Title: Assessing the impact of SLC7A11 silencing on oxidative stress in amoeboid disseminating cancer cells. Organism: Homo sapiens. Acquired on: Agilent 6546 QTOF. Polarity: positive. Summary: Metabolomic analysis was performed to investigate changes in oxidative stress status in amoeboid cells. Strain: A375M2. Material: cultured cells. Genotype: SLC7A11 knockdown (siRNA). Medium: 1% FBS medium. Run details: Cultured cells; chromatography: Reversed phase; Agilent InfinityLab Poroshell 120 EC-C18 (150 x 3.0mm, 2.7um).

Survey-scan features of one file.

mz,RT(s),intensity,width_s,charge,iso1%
1201.558,716,1.2e4,7,2,123
1292.293,716,1.1e4,6,-,-
1124.585,716,1.1e4,11,-,-
1054.427,716,1.1e4,5,-,-
1050.665,716,1.1e4,13,-,-
1292.762,716,1.1e4,9,-,-
990.051,716,1.1e4,7,-,-
1294.214,716,1.1e4,6,-,-
1294.059,716,1.1e4,4,-,-
1124.453,716,1.1e4,6,3,113
988.814,716,1.1e4,7,1,97
1122.098,716,1.1e4,6,-,-
1122.853,716,1.1e4,6,3,115
1400.145,716,1.0e4,6,-,-
1200.704,716,1.0e4,7,-,-
991.230,716,1.0e4,5,-,-
988.464,716,1.0e4,5,-,-
989.989,716,1.0e4,12,-,-
1202.010,716,1.0e4,6,-,-
1295.670,716,9.9e3,4,-,-
1203.054,716,9.9e3,6,2,163
1295.827,716,9.9e3,5,-,-
1294.524,716,9.9e3,7,-,-
1134.984,716,9.6e3,11,-,-
1126.253,716,9.3e3,8,-,-
1199.915,716,9.1e3,6,-,-
1294.128,716,9.1e3,9,-,-
1136.441,716,9.0e3,7,-,-
1125.850,716,9.0e3,8,-,-
1122.010,716,8.9e3,9,-,-
1053.304,716,8.6e3,9,-,-
1133.587,716,8.5e3,5,1,90
1052.108,716,8.5e3,5,2,89
1206.552,716,8.4e3,4,-,-
1136.180,716,8.4e3,8,-,-
1204.978,716,8.1e3,8,-,-
992.571,716,8.0e3,16,-,-
1214.339,716,7.9e3,6,-,-
1136.263,716,7.7e3,10,-,-
1132.191,716,7.6e3,4,-,-
